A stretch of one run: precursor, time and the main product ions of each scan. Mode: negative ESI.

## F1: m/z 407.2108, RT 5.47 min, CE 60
{"mz": [50.0269, 79.9558, 80.9638, 229.7596, 372.1112],
 "intensity": [463, 776, 10000, 543, 625]}

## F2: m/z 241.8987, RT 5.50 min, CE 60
{"mz": [61.9869, 103.9189],
 "intensity": [1919, 10000]}

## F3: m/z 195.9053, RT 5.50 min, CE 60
{"mz": [61.9869, 103.9189, 160.8410],
 "intensity": [2007, 10000, 2177]}

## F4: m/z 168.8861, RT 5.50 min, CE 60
{"mz": [61.9869, 122.8929],
 "intensity": [9214, 10000]}

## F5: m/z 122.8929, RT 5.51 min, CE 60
{"mz": [70.9783, 94.5303, 115.3593],
 "intensity": [9326, 9473, 10000]}

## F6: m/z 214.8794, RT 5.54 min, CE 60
{"mz": [61.9870, 122.8929, 144.0077],
 "intensity": [5659, 10000, 517]}

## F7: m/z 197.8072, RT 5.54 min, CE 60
{"mz": [61.9869, 103.9189, 104.9191, 160.8410, 162.8381],
 "intensity": [4141, 1320, 1398, 3826, 10000]}

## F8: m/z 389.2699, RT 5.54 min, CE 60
{"mz": [79.9558, 145.0265, 189.0624, 389.2689],
 "intensity": [5195, 2367, 2399, 10000]}

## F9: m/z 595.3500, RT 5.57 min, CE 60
{"mz": [58.0075, 59.0123, 96.9584, 97.8874, 118.1038, 134.0958, 153.0336, 242.8403, 521.0259],
 "intensity": [6235, 8892, 5996, 5942, 6694, 10000, 7480, 6807, 7158]}

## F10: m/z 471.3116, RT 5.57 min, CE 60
{"mz": [61.6825, 75.1656, 92.3438, 96.9587, 126.8086, 178.3203, 254.9872],
 "intensity": [1287, 1127, 6553, 10000, 1273, 1273, 1335]}

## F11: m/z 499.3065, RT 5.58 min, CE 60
{"mz": [50.0925, 51.7652, 61.4666, 71.9130, 90.1971, 90.8014, 92.3427, 175.9486, 192.2883, 234.8353, 299.5947, 427.5704],
 "intensity": [1304, 1294, 1378, 1542, 1555, 1572, 10000, 1938, 1591, 1622, 1708, 2057]}

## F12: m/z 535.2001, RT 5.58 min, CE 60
{"mz": [61.9868, 86.8873, 115.9392, 293.1882, 308.3122, 325.1759, 432.0376, 520.9486],
 "intensity": [10000, 5215, 6216, 6187, 5479, 6396, 6660, 6611]}

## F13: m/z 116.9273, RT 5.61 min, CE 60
{"mz": [99.9244, 100.9244, 116.9272],
 "intensity": [10000, 1017, 1342]}

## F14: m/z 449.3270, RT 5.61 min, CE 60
{"mz": [65.5852, 68.4895, 73.7990, 81.3057, 92.6711, 288.4104, 385.5288],
 "intensity": [9351, 9849, 9150, 8755, 8325, 9595, 10000]}

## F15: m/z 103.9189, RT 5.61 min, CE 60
{"mz": [53.4998, 57.8633, 78.3439, 82.0837, 85.5203, 87.9238, 103.9189],
 "intensity": [1571, 1201, 1390, 1490, 1490, 3621, 10000]}

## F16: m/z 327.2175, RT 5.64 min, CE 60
{"mz": [61.9869, 79.9291, 124.0859, 139.8743, 142.0828],
 "intensity": [10000, 6094, 6108, 6797, 5830]}

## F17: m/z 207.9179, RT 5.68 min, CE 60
{"mz": [53.7483, 61.9869, 63.3901, 78.2967, 81.7778, 87.9239, 92.3426, 111.2947, 127.8693, 147.7697],
 "intensity": [403, 10000, 449, 474, 423, 956, 728, 443, 459, 423]}

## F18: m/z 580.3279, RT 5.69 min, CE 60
{"mz": [61.0667, 116.0492, 144.0442, 321.6947, 397.7651, 556.8557],
 "intensity": [570, 10000, 4507, 792, 771, 1002]}

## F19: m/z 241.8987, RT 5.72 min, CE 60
{"mz": [61.9870, 103.9189],
 "intensity": [2040, 10000]}

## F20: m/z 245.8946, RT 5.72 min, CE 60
{"mz": [61.9869, 92.3434],
 "intensity": [10000, 770]}

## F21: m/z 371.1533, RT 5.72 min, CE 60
{"mz": [61.9869, 79.0070, 79.9559, 80.9639, 201.1322, 252.9992, 333.2078, 339.8889],
 "intensity": [605, 597, 10000, 1160, 608, 648, 604, 634]}

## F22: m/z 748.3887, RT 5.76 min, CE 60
{"mz": [78.9576],
 "intensity": [10000]}

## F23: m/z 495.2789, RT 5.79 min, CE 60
{"mz": [78.9574, 79.9558, 80.9638, 96.9587, 118.9425, 286.7734, 291.6909, 454.4100],
 "intensity": [2380, 1740, 10000, 6577, 1071, 1224, 1332, 1246]}

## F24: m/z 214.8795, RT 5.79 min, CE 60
{"mz": [61.9870, 122.8929, 144.0080],
 "intensity": [5659, 10000, 555]}

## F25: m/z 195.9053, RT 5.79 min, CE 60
{"mz": [61.9869, 103.9189, 160.8410],
 "intensity": [2124, 10000, 2443]}

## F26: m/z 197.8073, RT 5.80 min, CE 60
{"mz": [61.9869, 160.8411, 162.8381],
 "intensity": [2350, 4055, 10000]}

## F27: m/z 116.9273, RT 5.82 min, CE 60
{"mz": [99.9244, 100.9245, 116.9273],
 "intensity": [10000, 1078, 1721]}

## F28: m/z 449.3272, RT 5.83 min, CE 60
{"mz": [50.1498, 50.3560, 55.9621, 66.5647, 73.1998, 76.6708, 81.1086, 92.3399, 94.4173, 111.2949, 137.6686, 307.5801, 330.9750],
 "intensity": [4192, 3657, 3896, 4143, 4482, 4893, 4202, 10000, 5674, 5127, 4915, 5537, 5269]}

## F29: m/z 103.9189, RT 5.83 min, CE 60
{"mz": [60.6660, 87.9238, 88.7860, 90.2533, 92.3401, 92.3450, 103.9190],
 "intensity": [1226, 6421, 1436, 1215, 2947, 2324, 10000]}

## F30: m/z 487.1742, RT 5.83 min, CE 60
{"mz": [66.3053, 71.3542, 78.9576, 81.6951, 92.3414, 100.0574, 170.5053, 174.7482, 295.4863, 339.5444, 410.0857],
 "intensity": [1631, 1664, 2595, 1694, 10000, 1799, 1755, 1927, 1967, 1681, 2191]}

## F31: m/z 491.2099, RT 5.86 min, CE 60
{"mz": [116.1471, 250.2774, 272.0639, 281.1593, 364.2203, 417.1363, 473.2852],
 "intensity": [7148, 6270, 6836, 7241, 7993, 10000, 7549]}

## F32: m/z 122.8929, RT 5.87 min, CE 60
{"mz": [53.0525, 57.3423, 58.8876, 73.6532, 74.6235, 89.4752, 99.8460, 107.7286, 113.7523],
 "intensity": [8423, 9004, 7964, 8789, 9097, 9053, 8687, 8687, 10000]}

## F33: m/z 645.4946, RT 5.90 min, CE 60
{"mz": [51.9747, 240.7529, 362.3364, 400.1429, 520.9951],
 "intensity": [6768, 7729, 7246, 7485, 10000]}

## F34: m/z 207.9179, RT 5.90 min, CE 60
{"mz": [61.9870, 62.0279, 63.9954, 81.9919, 87.9236, 95.0186, 127.8688],
 "intensity": [10000, 487, 652, 502, 671, 497, 907]}

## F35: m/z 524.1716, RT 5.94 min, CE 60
{"mz": [50.9235, 58.0315, 78.9576, 96.9589, 184.8036, 224.8261, 284.8798, 520.9739],
 "intensity": [834, 837, 10000, 1512, 944, 970, 953, 1159]}

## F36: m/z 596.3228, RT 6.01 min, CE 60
{"mz": [67.0628, 97.9536, 132.0441, 156.1256, 194.9688, 228.9025, 241.0593, 558.6567],
 "intensity": [7129, 9580, 9253, 9629, 9136, 8994, 9268, 10000]}

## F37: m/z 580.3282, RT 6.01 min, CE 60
{"mz": [55.9952, 106.8820, 116.0490, 131.0367, 144.0445, 146.0607, 146.9135, 160.0391, 164.9489, 280.9147, 343.0797, 436.0397, 563.4133],
 "intensity": [775, 883, 10000, 776, 5063, 1395, 929, 884, 939, 847, 925, 889, 1002]}

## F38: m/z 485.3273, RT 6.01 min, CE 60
{"mz": [57.6634, 59.8616, 60.3033, 61.1076, 65.5247, 70.2526, 92.3411, 111.8437, 153.3504, 204.3787, 274.5789],
 "intensity": [2458, 2629, 2427, 2708, 2583, 2578, 10000, 2646, 2603, 2837, 3142]}

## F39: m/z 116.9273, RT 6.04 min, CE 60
{"mz": [99.9244, 100.9246, 116.9272],
 "intensity": [10000, 922, 1251]}

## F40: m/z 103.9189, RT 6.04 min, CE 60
{"mz": [50.0292, 53.1946, 56.2245, 58.2497, 64.7703, 71.5422, 77.1864, 87.1465, 87.9240, 92.3415, 100.2914, 103.9187],
 "intensity": [1382, 1187, 1246, 1381, 1289, 1370, 1451, 1647, 7627, 2871, 1436, 10000]}

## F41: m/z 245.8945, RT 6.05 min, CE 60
{"mz": [61.9869],
 "intensity": [10000]}

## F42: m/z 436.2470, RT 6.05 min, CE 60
{"mz": [55.7819, 56.1056, 61.9869, 65.6845, 74.6302, 77.7603, 78.9575, 92.3435, 129.2447, 365.6088],
 "intensity": [1812, 1422, 8394, 1837, 1888, 1804, 10000, 3245, 1754, 2253]}

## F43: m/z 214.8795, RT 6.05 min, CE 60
{"mz": [61.9870, 122.8929, 144.0079],
 "intensity": [5063, 10000, 1027]}

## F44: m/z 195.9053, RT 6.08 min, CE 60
{"mz": [61.9870, 103.9189, 160.8410],
 "intensity": [1732, 10000, 1917]}

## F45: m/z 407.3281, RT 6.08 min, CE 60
{"mz": [51.0469, 174.8038, 328.8766, 347.2323, 376.7572],
 "intensity": [6367, 8936, 9136, 10000, 9751]}

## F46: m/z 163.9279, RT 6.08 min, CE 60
{"mz": [61.9871, 66.1559, 89.9239, 92.1034, 92.3454, 149.6984],
 "intensity": [10000, 1069, 1060, 1171, 1298, 1115]}

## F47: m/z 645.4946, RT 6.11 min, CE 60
{"mz": [52.9275, 61.9871, 79.9555, 202.0681, 240.7880, 262.8607, 280.1335],
 "intensity": [8169, 8267, 9150, 9517, 10000, 9868, 9282]}

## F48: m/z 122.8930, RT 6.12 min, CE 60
{"mz": [66.2597, 70.7814, 92.3447],
 "intensity": [5234, 5278, 10000]}

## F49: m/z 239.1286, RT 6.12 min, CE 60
{"mz": [53.0017, 61.9868, 92.0765, 95.0488, 101.9235, 139.0391, 194.1677, 195.1380],
 "intensity": [1428, 1179, 627, 5005, 10000, 5918, 643, 876]}

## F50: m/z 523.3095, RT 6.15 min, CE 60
{"mz": [61.9869, 78.9575, 79.9560, 95.9502, 96.9585, 214.8027, 228.1225, 299.3397, 411.8084],
 "intensity": [1670, 2089, 10000, 997, 3594, 813, 848, 840, 1019]}

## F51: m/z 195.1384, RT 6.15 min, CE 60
{"mz": [61.9869, 103.9189, 160.8411],
 "intensity": [1958, 10000, 5610]}

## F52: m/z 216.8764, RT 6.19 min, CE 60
{"mz": [61.9869, 124.8900],
 "intensity": [7764, 10000]}

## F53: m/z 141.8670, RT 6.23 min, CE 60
{"mz": [53.5719, 98.6251, 103.7330, 103.9200],
 "intensity": [6685, 9033, 10000, 8774]}

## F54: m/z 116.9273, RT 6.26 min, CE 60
{"mz": [99.9244, 100.9245, 116.9272],
 "intensity": [10000, 1071, 1476]}

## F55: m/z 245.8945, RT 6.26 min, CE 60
{"mz": [61.9869, 92.3408],
 "intensity": [10000, 726]}

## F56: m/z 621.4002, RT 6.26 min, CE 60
{"mz": [52.9948, 58.0758, 114.0892, 545.4214, 547.3517],
 "intensity": [6675, 7671, 7432, 10000, 9595]}

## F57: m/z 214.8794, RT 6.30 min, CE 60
{"mz": [61.9869, 122.8929, 144.0080],
 "intensity": [6099, 10000, 712]}

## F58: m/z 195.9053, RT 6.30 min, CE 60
{"mz": [61.9869, 103.9188, 160.8411],
 "intensity": [1885, 10000, 6182]}

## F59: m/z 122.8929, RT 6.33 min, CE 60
{"mz": [59.2834, 62.4301, 73.8586, 79.0849, 92.3391, 92.3446],
 "intensity": [1611, 1711, 1909, 1860, 3062, 10000]}

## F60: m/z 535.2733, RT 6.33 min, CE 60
{"mz": [59.8947, 79.9559, 80.9634, 83.0486, 95.9508, 96.9588, 163.0049, 269.8982, 325.9948, 355.0808],
 "intensity": [453, 10000, 451, 2046, 3164, 3918, 550, 490, 601, 491]}

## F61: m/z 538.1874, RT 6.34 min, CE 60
{"mz": [50.8975, 62.9628, 66.0358, 78.9576, 79.9559, 96.9585, 154.1763],
 "intensity": [410, 580, 411, 10000, 2379, 2571, 508]}

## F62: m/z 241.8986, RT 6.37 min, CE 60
{"mz": [61.9869, 103.9189],
 "intensity": [1859, 10000]}

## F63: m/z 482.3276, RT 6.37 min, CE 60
{"mz": [78.9577, 79.9559, 107.0360, 108.0442, 253.2399, 454.3086],
 "intensity": [491, 3232, 2991, 10000, 464, 497]}

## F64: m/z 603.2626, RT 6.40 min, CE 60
{"mz": [51.0012, 71.0335, 240.0580, 526.3704],
 "intensity": [7319, 7534, 10000, 9434]}

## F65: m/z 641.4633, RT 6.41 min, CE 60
{"mz": [59.9236, 68.9996, 105.0146, 295.7176, 553.0953, 582.9803],
 "intensity": [7171, 7595, 9410, 8759, 9975, 10000]}

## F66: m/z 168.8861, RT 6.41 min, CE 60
{"mz": [61.9870, 122.8930],
 "intensity": [10000, 9507]}

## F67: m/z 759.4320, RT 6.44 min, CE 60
{"mz": [57.0331, 75.0070, 90.0999, 114.8428, 570.6314, 603.4847],
 "intensity": [8667, 8062, 7183, 7134, 7969, 10000]}

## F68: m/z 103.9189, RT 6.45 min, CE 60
{"mz": [75.0251, 87.9237, 98.3100, 103.9187],
 "intensity": [1818, 8330, 2096, 10000]}

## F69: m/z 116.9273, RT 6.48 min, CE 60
{"mz": [99.9244, 100.9246, 116.9273],
 "intensity": [10000, 986, 1342]}

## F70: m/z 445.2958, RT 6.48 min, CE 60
{"mz": [160.0376, 167.9660, 228.9351, 230.7936, 354.9616],
 "intensity": [8877, 9077, 9517, 9399, 10000]}

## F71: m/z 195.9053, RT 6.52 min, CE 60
{"mz": [61.9870, 103.9188, 160.8411],
 "intensity": [2136, 8774, 10000]}

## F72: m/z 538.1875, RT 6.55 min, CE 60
{"mz": [62.9627, 78.9576, 96.9585],
 "intensity": [685, 10000, 862]}

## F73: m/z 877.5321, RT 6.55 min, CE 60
{"mz": [78.9576, 101.1111, 284.0774, 689.6936],
 "intensity": [10000, 612, 703, 617]}

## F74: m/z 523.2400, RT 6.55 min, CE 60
{"mz": [61.9870, 78.9577, 96.9585, 179.0090],
 "intensity": [10000, 9365, 1296, 668]}

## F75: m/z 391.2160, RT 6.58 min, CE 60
{"mz": [61.0742, 80.9637, 111.0925, 116.8903, 217.0937, 239.1823],
 "intensity": [586, 10000, 574, 606, 654, 623]}

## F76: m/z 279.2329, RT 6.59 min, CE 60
{"mz": [54.4509, 54.8056, 57.0330, 58.2080, 69.2046, 83.3634, 92.3403, 126.9040, 149.3619, 174.7042],
 "intensity": [2172, 2346, 4570, 2649, 2627, 3098, 10000, 4731, 2976, 2588]}

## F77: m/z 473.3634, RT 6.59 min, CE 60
{"mz": [51.3122, 64.5866, 84.1305, 92.1665, 92.3409, 117.2659, 122.6417, 129.9535, 178.4258, 320.2401],
 "intensity": [2062, 2261, 2622, 2227, 10000, 2415, 2301, 2305, 2559, 2357]}

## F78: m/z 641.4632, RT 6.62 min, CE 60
{"mz": [56.8410, 80.3895, 92.3423, 127.2093, 172.5737, 199.0174, 294.0560, 306.5031, 349.5681, 434.9931],
 "intensity": [3450, 4172, 10000, 4785, 4373, 4492, 4194, 4316, 4207, 5381]}

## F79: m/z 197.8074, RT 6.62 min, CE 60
{"mz": [61.9870, 160.8409, 162.8381],
 "intensity": [1184, 3496, 10000]}

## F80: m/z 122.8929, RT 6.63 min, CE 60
{"mz": [76.1592, 85.6056, 85.9305, 87.7899, 91.6021],
 "intensity": [8804, 10000, 9224, 9331, 9575]}

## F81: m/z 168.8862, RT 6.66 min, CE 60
{"mz": [61.9869, 92.3431, 122.8930],
 "intensity": [10000, 945, 8447]}

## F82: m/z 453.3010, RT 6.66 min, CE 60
{"mz": [76.3394, 92.3401, 92.3451, 157.6078, 251.8817, 429.5948, 448.8833],
 "intensity": [4480, 10000, 8608, 4780, 6499, 5073, 5298]}

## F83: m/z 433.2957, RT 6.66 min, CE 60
{"mz": [55.9584, 78.9574, 101.9579, 121.1411, 221.8097, 246.1125, 414.2310],
 "intensity": [3813, 10000, 5000, 5923, 4875, 4895, 5229]}

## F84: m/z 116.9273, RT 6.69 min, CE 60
{"mz": [99.9244, 100.9245, 116.9272],
 "intensity": [10000, 1125, 1536]}

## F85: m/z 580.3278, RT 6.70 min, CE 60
{"mz": [61.9868, 85.0458, 116.0491, 116.9499, 144.0441, 146.0596, 181.8994, 395.7902],
 "intensity": [3572, 692, 10000, 662, 7500, 1748, 845, 728]}

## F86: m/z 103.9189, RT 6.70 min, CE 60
{"mz": [54.1174, 68.1131, 87.9239, 103.9189],
 "intensity": [1609, 1531, 8364, 10000]}

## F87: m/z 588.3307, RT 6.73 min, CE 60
{"mz": [65.9850, 78.9575, 82.9645, 86.9750, 206.8487, 497.2353, 517.7840, 577.4302],
 "intensity": [7300, 9131, 6279, 7051, 7866, 9302, 6860, 10000]}

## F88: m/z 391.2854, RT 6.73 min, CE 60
{"mz": [57.0331, 69.0331, 71.0486, 80.9637, 109.0642, 123.0801, 207.1756, 327.2677, 333.3711, 341.2521, 343.2635, 345.2788, 355.2580, 391.2847],
 "intensity": [2698, 7959, 1101, 846, 1307, 1120, 804, 1488, 728, 790, 3760, 4033, 766, 10000]}

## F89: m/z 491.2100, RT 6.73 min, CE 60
{"mz": [87.9234, 91.9704, 108.0403, 315.8196],
 "intensity": [7925, 7422, 9180, 10000]}

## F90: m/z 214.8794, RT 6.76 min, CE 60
{"mz": [61.9870, 122.8929, 144.0079],
 "intensity": [5479, 10000, 1846]}

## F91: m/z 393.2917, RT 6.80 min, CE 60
{"mz": [57.0332, 61.9868, 69.0330, 70.0364, 71.0488, 76.9716, 328.2717, 343.2639, 344.2680, 345.2709, 346.2831, 356.2653, 393.2932],
 "intensity": [4913, 2511, 10000, 2195, 1255, 1373, 1723, 1516, 6247, 1704, 7977, 1411, 5502]}

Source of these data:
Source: Rattus norvegicus
Mass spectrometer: Thermo Q Exactive Orbitrap
Preparation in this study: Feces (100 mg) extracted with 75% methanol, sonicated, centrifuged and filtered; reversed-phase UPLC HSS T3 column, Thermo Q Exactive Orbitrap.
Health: healthy control
Treatment: normal saline (control)
Material: feces
Sample: concentration: 0.90%; duration: 2 weeks
Title: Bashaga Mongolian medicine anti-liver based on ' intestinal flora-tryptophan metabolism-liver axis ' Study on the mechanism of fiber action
